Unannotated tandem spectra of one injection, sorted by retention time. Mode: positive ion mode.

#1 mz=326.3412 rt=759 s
128.9271|0.11 133.1261|0.07 224.2069|0.15 225.2605|0.07 239.2007|0.54 241.0136|0.22 244.1579|0.25 245.0438|0.24 251.1028|0.26 255.2769|0.07 266.1049|0.08 268.2812|0.15 269.2029|0.21 282.2453|0.18 285.2534|0.09 294.1993|0.12 308.2914|1.00 309.2348|0.31

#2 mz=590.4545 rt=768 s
184.1254|0.16 199.1215|0.09 389.3618|0.11 447.3026|0.18 484.5182|0.08 497.3463|0.09 505.0206|0.40 506.0669|0.16 508.9500|0.12 513.4304|0.10 530.4457|0.12 532.3471|0.33 533.1476|0.08 546.3687|0.11 554.4776|0.15 571.7459|0.10 572.6101|0.58 573.4117|1.00

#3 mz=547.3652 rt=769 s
262.3056|0.08 417.0695|0.07 419.3451|0.12 460.4156|0.11 461.9731|0.26 462.9398|0.28 464.9875|0.20 465.9926|0.19 487.0982|0.24 488.2205|0.08 489.2544|0.29 503.1416|0.13 504.0496|0.11 522.0751|0.15 528.5511|0.52 529.6194|1.00 530.4122|0.66 539.3905|0.12

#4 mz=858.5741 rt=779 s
486.1013|0.26 518.4736|0.99 522.2838|0.22 644.3538|0.23 701.6395|0.27 728.9058|0.26 738.7841|0.46 754.1862|0.29 773.1906|1.00 774.0584|0.71 775.7118|0.37 776.4003|0.53 777.5060|0.34 798.4415|0.86 799.8344|0.34 800.6750|0.36 801.5179|0.20 840.7654|0.67

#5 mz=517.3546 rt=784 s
251.1174|0.10 278.3243|0.09 369.1964|0.09 391.3790|0.12 399.2999|0.08 432.1148|0.15 432.8994|0.35 434.8488|0.28 436.0189|0.14 443.1083|0.08 457.2527|0.11 458.3921|0.08 459.2063|0.16 461.3839|0.09 472.8384|0.12 498.8383|0.09 499.5847|1.00 500.4553|0.21

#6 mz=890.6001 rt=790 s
485.0009|0.20 679.3445|0.13 718.5215|0.13 743.5833|0.12 788.5494|0.13 790.3937|0.22 805.1721|0.65 806.1423|0.47 807.9052|0.17 808.8719|1.00 810.7283|0.12 827.4420|0.21 830.5765|0.41 831.4791|0.26 832.7698|0.87 846.5109|0.16 872.6663|0.26 873.7280|0.20

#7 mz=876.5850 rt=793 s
577.5534|0.40 603.3703|0.30 703.4853|0.22 704.6104|0.20 709.7812|0.19 714.3894|0.25 790.8251|0.58 791.7068|0.53 794.4032|0.60 795.2820|0.21 796.4398|0.22 816.3242|0.44 817.4389|0.41 818.6969|0.48 832.5577|0.23 841.5699|0.23 859.6555|0.43 876.5868|1.00

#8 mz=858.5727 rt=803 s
184.0306|0.28 656.8489|0.28 673.5264|0.44 704.6515|0.26 729.2018|0.45 743.0777|0.36 755.2861|0.27 772.6860|0.27 773.5706|1.00 774.3212|0.34 776.4940|0.50 777.2700|0.48 798.2930|0.57 799.4130|0.44 814.5910|0.48 828.9170|0.35 840.6248|0.84 841.4107|0.28

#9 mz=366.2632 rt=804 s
128.9190|0.09 223.2196|0.09 226.1907|0.09 235.2739|0.06 279.0551|0.67 280.9624|0.39 282.0254|0.13 284.9731|0.13 306.1719|0.19 306.8448|0.09 307.7020|0.08 309.1001|0.08 322.3010|0.16 324.3513|0.06 326.1103|0.10 331.4113|0.37 348.2052|0.76 349.3802|1.00

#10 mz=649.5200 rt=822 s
184.0390|1.00 185.0139|0.44 186.0211|0.17 567.1996|0.03 631.5061|0.14

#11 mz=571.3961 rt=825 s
225.2782|0.28 272.3417|0.17 372.2627|0.16 413.3390|0.40 437.1415|0.28 441.2157|0.20 451.2941|0.31 454.1121|0.17 485.9065|0.30 487.0194|0.56 489.1349|0.32 511.3861|0.28 512.7117|0.52 513.4106|0.33 515.3652|0.29 553.3657|1.00 554.3188|0.35 562.8749|0.18

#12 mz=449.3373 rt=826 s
284.9823|0.28 335.0954|0.07 338.9950|0.07 340.2525|0.07 364.0438|0.18 365.0916|0.20 366.9321|0.23 368.8601|0.07 389.1381|0.24 390.1047|0.11 391.0348|0.22 403.3393|0.08 405.2713|0.14 408.1131|0.07 413.2468|0.38 417.3336|0.10 431.2934|1.00 432.2959|0.18

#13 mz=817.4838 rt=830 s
283.0046|1.00 535.4783|0.30 557.4656|0.29 575.4846|0.06

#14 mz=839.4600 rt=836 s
286.9194|1.00 569.2297|0.03 720.5688|0.07 780.5161|0.06 821.6033|0.04

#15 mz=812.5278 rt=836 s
100.1123|0.06 123.0220|0.06 127.1598|0.06 165.1545|0.06 174.9629|0.06 184.0732|1.00 486.2098|0.12 487.2162|0.07 513.4449|0.16 524.3886|0.06 544.4689|0.12 560.0428|0.06 591.9571|0.07 633.9138|0.06 637.4387|0.21 668.4642|0.22

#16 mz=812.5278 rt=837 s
485.2184|0.21 486.3295|0.52 513.3241|0.12 695.4896|0.14 696.6441|1.00 703.5776|0.21 724.1605|0.14 727.4738|0.91 729.7361|0.10 730.5001|0.15 731.3384|0.16 750.9178|0.12 752.6328|0.46 753.6771|0.37 754.4758|0.27 758.7585|0.09 794.3714|0.28 795.7056|0.25

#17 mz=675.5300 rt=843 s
184.0399|1.00 185.0474|0.33 186.0291|0.14 338.3844|0.05 657.6326|0.13

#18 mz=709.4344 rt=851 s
184.1358|1.00 585.5270|0.22 622.4624|0.13 623.7304|0.30 624.9583|0.51 627.3299|0.58 628.3014|0.13 633.4694|0.13 637.1135|0.11 640.3193|0.14 648.4207|0.20 649.4178|0.49 650.4604|0.38 651.5688|0.33 652.4818|0.21 667.3509|0.13 691.5447|0.79 692.4680|0.74

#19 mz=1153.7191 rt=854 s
787.8672|0.50 826.9944|0.27 837.3610|0.37 939.2932|0.27 945.3860|0.30 973.6478|0.25 978.6091|0.56 1013.8921|0.36 1068.7756|0.95 1071.8153|0.52 1074.0048|0.44 1095.0232|0.41 1109.7075|0.38 1111.1472|0.34 1111.7816|0.96 1123.0372|1.00 1124.6116|0.27 1135.9451|0.37

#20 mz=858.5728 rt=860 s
534.4769|0.11 640.3797|0.15 673.6879|0.11 712.4324|0.26 713.5855|1.00 773.5231|0.35 774.4051|0.14 776.4731|0.20 777.2009|0.22 779.0015|0.19 796.2512|0.14 798.7467|0.39 799.6231|0.33 800.4945|0.37 806.2589|0.11 822.3414|0.14 840.6399|0.25 841.4415|0.15

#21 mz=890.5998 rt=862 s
610.6872|0.07 612.2224|0.07 672.2904|0.23 673.4334|0.06 723.6494|0.07 727.0765|0.05 747.4945|0.07 805.5236|0.72 806.5067|0.08 808.5150|1.00 809.2763|0.06 830.6842|0.24 831.9606|0.09 832.6962|0.08 833.3867|0.08 846.1910|0.06 872.7982|0.10 873.6246|0.07

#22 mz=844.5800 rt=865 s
459.5027|0.17 479.4117|0.18 494.5289|0.19 541.5229|0.18 552.4876|0.23 560.5206|0.29 582.1570|0.70 626.2048|0.20 715.8163|0.38 759.3017|0.53 762.5539|0.20 763.2786|0.26 784.4847|0.92 785.6391|1.00 786.7817|0.47 788.5113|0.27 800.1330|0.20 808.7123|0.64

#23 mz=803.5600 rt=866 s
184.0732|0.17 219.1743|1.00 220.1777|0.82 221.1806|0.16

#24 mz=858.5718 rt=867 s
422.1108|0.32 440.1601|0.29 559.0889|0.28 577.6091|0.26 640.2301|1.00 673.6859|0.35 773.3761|0.44 774.2233|0.22 776.3643|0.50 777.1982|0.29 790.1133|0.23 797.9069|0.26 800.4178|0.54 814.2482|0.40 822.4788|0.27 830.1989|0.24 840.6904|0.72 841.3885|0.36

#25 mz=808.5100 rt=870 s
241.1681|0.08 242.1629|0.04 370.1613|0.49 371.1847|0.34 372.1772|0.05 588.3987|0.42 589.4072|1.00 590.3819|0.23

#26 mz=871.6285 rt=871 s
219.2582|0.72 529.6940|0.19 730.2502|0.22 753.4694|0.21 779.6370|0.22 784.6786|0.18 786.0679|1.00 786.9733|0.92 789.1939|0.66 790.1161|0.25 808.0256|0.19 811.6664|0.85 812.6299|0.59 813.6801|0.36 827.6342|0.26 836.9489|0.24 853.4608|0.32 854.5889|0.18

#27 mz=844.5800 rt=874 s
264.3074|0.55 357.2790|0.16 502.4974|0.39 520.4807|0.17 682.5393|0.12 724.4885|0.41 750.8195|0.24 759.0127|0.27 762.8420|0.37 784.5305|0.27 785.5034|1.00 786.6096|0.31 796.7565|0.15 801.1950|0.35 802.4080|0.20 825.6290|0.15 826.3525|0.13 827.0319|0.13

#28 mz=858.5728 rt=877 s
184.0866|0.12 455.4427|0.13 577.6468|0.19 673.5944|1.00 760.3408|0.21 773.2535|0.65 774.3191|0.37 776.3990|0.37 798.1783|0.26 798.9058|0.46 799.5913|0.40 800.5970|0.91 808.6740|0.40 814.6763|0.19 822.3422|0.14 829.8127|0.13 840.7128|0.72 858.5679|0.69

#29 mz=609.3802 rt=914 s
311.2236|0.17 363.1642|0.29 395.6685|0.14 419.3421|0.86 437.2064|0.14 463.7174|0.16 475.2185|0.51 521.7188|0.20 526.6611|0.17 549.2903|0.41 551.2127|0.77 552.0513|0.20 553.3513|0.44 565.2581|0.24 573.1519|0.19 590.6407|0.69 591.4232|1.00 592.2877|0.67

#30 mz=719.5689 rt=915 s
184.0851|0.26 437.4073|0.09 465.4235|1.00 621.5404|0.04 622.9009|0.04 637.2609|0.05 638.0877|0.03 660.5285|0.05 670.1917|0.08 701.5668|0.30 702.5621|0.07

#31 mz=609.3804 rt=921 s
184.0531|0.63 185.0158|0.09 304.3192|0.04 355.1385|0.11 464.9753|0.05 471.1992|0.09 476.5039|0.05 521.2570|0.07 527.1426|0.16 535.2744|0.04 548.7145|0.05 549.6138|0.04 551.3956|0.13 577.6442|0.04 590.4720|0.20 591.4753|1.00 592.5142|0.06 601.5129|0.04

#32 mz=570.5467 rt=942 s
121.1546|0.04 135.0749|0.10 137.1317|0.06 149.0652|0.05 151.1281|0.03 207.2338|0.03 225.1641|0.48 254.2936|0.19 271.2475|0.08 272.3025|1.00 496.5518|0.14

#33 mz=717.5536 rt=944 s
183.9969|1.00 593.4783|0.19 594.4495|0.04 699.4898|0.21

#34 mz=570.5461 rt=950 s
121.0667|0.04 123.1334|0.04 135.1722|0.08 137.1759|0.04 149.1302|0.06 153.1920|0.04 163.1896|0.03 225.2262|0.44 272.3173|1.00 513.3198|0.04 514.2905|0.19

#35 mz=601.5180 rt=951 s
135.0722|0.11 149.0897|0.11 163.1711|0.16 239.1864|0.13 245.2650|0.13 247.2793|0.15 263.2316|0.39 265.1961|0.54 271.3155|0.11 289.2556|0.16 313.3174|0.14 319.2249|0.52 321.3238|0.10 345.2459|0.56 509.4413|0.18 527.5370|0.26 545.5886|0.12 601.5100|1.00

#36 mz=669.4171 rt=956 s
298.1986|0.07 308.1015|0.20 309.1653|0.09 367.3217|0.10 455.7569|0.11 482.7639|0.13 553.2905|0.07 566.9234|0.08 577.0244|0.13 584.1411|0.20 585.2020|0.08 587.3234|0.17 609.4229|0.17 610.5932|0.17 611.4617|1.00 613.2999|0.11 634.9724|0.10 651.4722|0.52

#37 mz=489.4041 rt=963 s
221.2708|0.03 317.2708|0.07 321.3977|0.05 325.3890|0.04 328.2797|0.09 332.1741|0.04 376.9281|0.03 402.3253|0.04 419.3467|0.04 431.3378|1.00 447.4308|0.06 460.4363|0.03 471.0530|0.14 472.5298|0.14 481.1424|0.25

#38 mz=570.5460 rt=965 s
121.0929|0.04 123.0496|0.05 135.0809|0.07 137.0739|0.05 149.0651|0.05 151.1092|0.04 158.2086|0.03 163.1804|0.03 172.1393|0.03 207.2068|0.04 225.1463|0.44 254.2461|0.23 271.2806|0.05 272.2297|1.00 328.3056|0.14 496.4694|0.13 514.4943|0.03 570.5376|0.91

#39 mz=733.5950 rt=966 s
184.0389|1.00 185.0916|0.04 463.2455|0.04 609.3529|0.03 697.6390|0.05 715.6614|0.92 716.7031|0.07

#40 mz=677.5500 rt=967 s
184.0732|1.00 185.0768|0.28 186.0776|0.14

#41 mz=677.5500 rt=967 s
184.0377|1.00 185.0455|0.33 186.0318|0.16 659.4976|0.14

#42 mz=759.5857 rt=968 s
184.0396|1.00 503.3541|0.19 570.5547|0.43 573.5984|0.16 574.6792|0.20 607.9045|0.14 610.4501|0.17 614.8796|0.16 618.4971|0.26 672.5875|0.14 697.4781|0.14 699.5001|0.66 700.4471|0.66 701.5490|0.50 725.4409|0.15 741.5051|0.18 742.7079|0.36 750.3493|0.31

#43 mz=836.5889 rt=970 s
493.5427|0.04 512.4205|0.03 550.4514|0.03 651.5623|0.60 778.5812|1.00 804.7282|0.08 818.6808|0.40 819.5573|0.03

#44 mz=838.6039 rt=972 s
653.5816|0.08 779.4506|0.04 780.5432|1.00 802.4865|0.56 806.6509|0.04 820.6340|0.07 838.6118|0.15

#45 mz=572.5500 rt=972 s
123.1328|0.07 135.0839|0.11 136.0969|0.07 137.1093|0.07 149.1180|0.09 158.1873|0.05 225.1684|0.49 226.2067|0.40 254.2857|0.20 255.2838|0.22 272.2932|0.94 273.2906|1.00 274.2859|0.12 328.3264|0.11 329.3448|0.18 497.5896|0.21 498.5927|0.05 572.5466|0.90

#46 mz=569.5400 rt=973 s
121.0466|0.05 123.0857|0.05 135.0369|0.10 137.0972|0.05 149.0840|0.06 151.1778|0.04 158.1682|0.03 207.1933|0.04 225.1903|0.46 254.2738|0.22 272.2886|1.00 328.3150|0.13 496.5297|0.13

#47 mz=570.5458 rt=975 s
123.0626|0.04 135.0718|0.08 137.0546|0.04 149.0928|0.05 151.0796|0.04 172.1496|0.04 207.1408|0.04 225.1324|0.41 226.1486|0.08 254.2316|0.19 255.2978|0.04 271.2776|0.04 272.2445|1.00 273.2311|0.20 328.2941|0.14 329.3340|0.04 496.4692|0.10 497.5170|0.06

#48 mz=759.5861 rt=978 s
184.0153|1.00 282.2205|0.17 429.7993|0.20 502.3581|0.28 518.5096|0.21 572.6248|0.26 594.5447|0.17 610.5605|0.18 618.5286|0.35 620.1281|0.19 620.9429|0.54 635.4667|0.95 646.1783|0.19 697.5450|0.21 700.4472|0.49 701.6238|0.24 715.4843|0.57 741.5021|0.28

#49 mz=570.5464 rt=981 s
135.1499|0.09 137.1672|0.09 225.2239|0.41 226.2608|0.04 254.3123|0.19 271.3401|0.05 272.2814|1.00 273.3268|0.10 328.3731|0.16 496.6866|0.10 552.5936|0.06 553.5602|0.06

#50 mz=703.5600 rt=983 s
184.0756|1.00 185.0949|0.26 186.0712|0.10 684.5251|0.04 685.6107|0.13

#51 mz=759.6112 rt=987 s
183.9834|0.47 487.4164|0.06 523.3855|0.21 570.7148|0.06 574.4988|0.12 575.4982|0.08 576.4360|0.17 620.9445|0.11 634.1375|0.06 638.9856|0.05 699.7861|0.06 700.5161|1.00 701.5638|0.22 715.9797|0.10 730.5262|0.06 731.2024|0.08 741.4913|0.11 742.5140|0.07

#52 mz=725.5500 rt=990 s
146.9818|0.18 501.4860|0.03 540.4754|0.19 541.4786|1.00 542.4810|0.38 665.4705|0.30 666.4742|0.14

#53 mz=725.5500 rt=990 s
541.4755|0.05 664.7828|0.14 665.5327|1.00 666.3904|0.40

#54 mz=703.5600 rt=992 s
184.0663|1.00 185.0718|0.33 186.0799|0.14 685.6303|0.14

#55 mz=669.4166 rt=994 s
330.3130|0.03 332.1309|0.12 357.2624|0.03 366.3613|0.06 436.2739|0.06 479.2761|0.08 544.5415|0.15 545.6545|0.11 587.6458|0.05 610.6697|0.13 611.4389|1.00 613.4023|0.10 632.5397|0.09 651.5587|0.07 652.5772|0.18

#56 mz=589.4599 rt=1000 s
263.2545|0.03 319.1972|0.04 415.9130|0.03 443.2868|0.03 488.3649|0.04 531.4835|1.00 533.3701|0.03 571.4146|0.20 572.3956|0.05 580.1083|0.05

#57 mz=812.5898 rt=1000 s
146.9811|0.07 162.9555|0.10 184.0731|1.00 189.9262|0.05 201.2444|0.05 241.0098|0.05 254.1439|0.04 339.2841|0.07 358.0908|0.04 366.8001|0.05 475.4637|0.04 627.5325|0.33 672.0645|0.06 737.6361|0.05 806.2590|0.06

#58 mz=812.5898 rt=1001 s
627.4990|0.40 727.4682|0.04 752.4749|0.03 753.4756|0.19 754.5162|1.00

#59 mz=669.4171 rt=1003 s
297.3447|0.13 299.0672|0.07 306.9380|0.08 312.3864|0.29 341.2520|0.30 397.3926|0.10 445.2473|0.07 453.3581|0.09 545.6072|0.26 551.4196|0.08 582.8015|0.10 587.5433|0.13 607.2814|0.12 610.5116|0.09 611.4204|1.00 624.5883|0.08 625.6215|0.12 651.5263|0.15

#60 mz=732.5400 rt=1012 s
184.0099|1.00 184.9791|0.27 185.9841|0.10

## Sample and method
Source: Homo sapiens
MS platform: LTQ Velos ETD
Clinical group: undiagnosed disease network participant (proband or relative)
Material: blood plasma
Method: LC-MS/MS lipidomics, positive mode
Data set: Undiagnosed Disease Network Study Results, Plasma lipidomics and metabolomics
